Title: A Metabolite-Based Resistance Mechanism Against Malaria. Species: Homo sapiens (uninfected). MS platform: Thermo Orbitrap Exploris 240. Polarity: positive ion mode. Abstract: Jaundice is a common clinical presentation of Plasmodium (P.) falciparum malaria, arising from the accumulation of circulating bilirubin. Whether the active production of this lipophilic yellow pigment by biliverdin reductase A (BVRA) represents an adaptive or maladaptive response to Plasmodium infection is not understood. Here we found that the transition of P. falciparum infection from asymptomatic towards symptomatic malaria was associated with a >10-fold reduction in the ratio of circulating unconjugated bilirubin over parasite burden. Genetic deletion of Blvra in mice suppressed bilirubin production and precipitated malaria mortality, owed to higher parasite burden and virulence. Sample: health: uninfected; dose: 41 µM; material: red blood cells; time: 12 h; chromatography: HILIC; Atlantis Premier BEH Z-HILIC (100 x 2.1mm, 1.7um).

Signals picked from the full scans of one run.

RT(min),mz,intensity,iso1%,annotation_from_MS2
9.57,111.0915,1.2e6,-,C6H11N2+
9.62,261.0875,1.8e7,8,C8H18N2O4S [M+Na]+
9.62,277.0614,1.5e7,7,
9.63,284.1634,8.9e6,-,
9.63,283.1430,6.8e6,-,
9.63,618.2348,7.1e5,65,
9.65,499.1858,1.1e7,18,
9.65,533.1234,3.2e6,-,
9.65,535.1184,1.3e6,-,
9.65,739.2801,1.3e6,40,
9.65,737.7854,1.0e6,-,
9.65,745.2709,7.0e5,79,
9.66,515.1596,6.4e6,19,C16H36KN4O8S2+
9.66,738.2868,3.6e6,-,
9.68,241.1092,2.8e6,11,
9.68,239.0976,2.8e6,-,
9.68,239.1119,2.7e6,-,
9.68,239.1159,1.4e6,-,
9.71,477.2039,8.4e7,17,C16H37N4O8S2+
9.71,737.2840,1.2e7,-,
9.71,715.3020,1.1e7,30,
9.71,753.2579,3.1e6,31,
9.71,530.1151,1.3e6,15,
9.71,285.1667,8.8e5,-,
9.72,239.1056,4.4e8,9,
9.72,240.1053,2.5e6,-,
9.72,240.1024,2.1e6,-,
9.72,771.2215,1.5e6,39,
9.78,297.1586,1.6e6,13,
9.78,279.0593,8.6e5,-,
9.80,74.0963,1.3e7,-,
9.85,220.1053,2.6e6,-,
9.85,147.0762,1.6e6,-,Glutamine; C5H10N2O3 [M+H]+
9.85,146.1650,1.3e6,-,spermidine; C7H19N3 [M+H]+
9.88,74.0963,1.6e7,-,
9.91,236.0792,3.2e6,8,
9.91,220.1053,3.0e6,9,
9.91,130.0496,1.7e6,-,
9.91,146.1650,1.5e6,8,spermidine; C7H19N3 [M+H]+
9.92,198.1234,1.7e7,10,
